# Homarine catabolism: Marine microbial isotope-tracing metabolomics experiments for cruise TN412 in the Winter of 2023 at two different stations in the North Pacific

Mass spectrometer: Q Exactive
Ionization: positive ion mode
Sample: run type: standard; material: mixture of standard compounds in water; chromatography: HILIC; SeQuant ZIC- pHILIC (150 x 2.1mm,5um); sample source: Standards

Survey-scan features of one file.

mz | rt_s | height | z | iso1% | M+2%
197.995 | 702 | 2.8e4 | - | - | -
140.004 | 703 | 1.8e5 | - | - | -
345.940 | 703 | 2.8e4 | - | - | -
115.087 | 704 | 5.9e4 | - | - | -
234.186 | 704 | 3.2e4 | - | - | -
214.972 | 705 | 3.2e4 | - | - | -
304.248 | 705 | 2.8e4 | - | - | -
83.039 | 705 | 2.4e4 | - | - | -
110.027 | 706 | 5.1e4 | - | - | -
102.128 | 706 | 3.7e4 | - | - | -
114.128 | 706 | 3.4e4 | - | - | -
131.057 | 706 | 2.9e4 | - | - | -
85.040 | 706 | 2.8e4 | - | - | -
220.920 | 706 | 2.6e4 | - | - | -
186.944 | 706 | 2.5e4 | - | - | -
126.066 | 707 | 2.2e5 | - | - | -
123.067 | 707 | 2.0e5 | - | - | -
132.102 | 707 | 1.8e5 | - | - | -
162.076 | 707 | 1.8e5 | - | - | -
151.098 | 707 | 1.8e5 | - | - | -
102.067 | 707 | 1.7e5 | - | - | -
135.048 | 707 | 1.5e5 | - | - | -
117.066 | 707 | 1.5e5 | - | - | -
136.087 | 707 | 1.3e5 | - | - | -
102.055 | 707 | 1.2e5 | - | - | -
112.051 | 707 | 1.2e5 | - | - | -
179.093 | 707 | 1.2e5 | - | - | -
99.067 | 707 | 1.1e5 | - | - | -
114.067 | 707 | 1.1e5 | - | - | -
128.082 | 707 | 1.1e5 | - | - | -
156.077 | 707 | 1.1e5 | - | - | -
151.043 | 707 | 1.1e5 | - | - | -
152.082 | 707 | 1.1e5 | - | - | -
138.066 | 707 | 1.0e5 | - | - | -
149.082 | 707 | 1.0e5 | - | - | -
87.092 | 707 | 9.9e4 | - | - | -
150.078 | 707 | 9.8e4 | - | - | -
163.098 | 707 | 9.0e4 | - | - | -
100.040 | 707 | 9.0e4 | - | - | -
116.082 | 707 | 8.8e4 | - | - | -
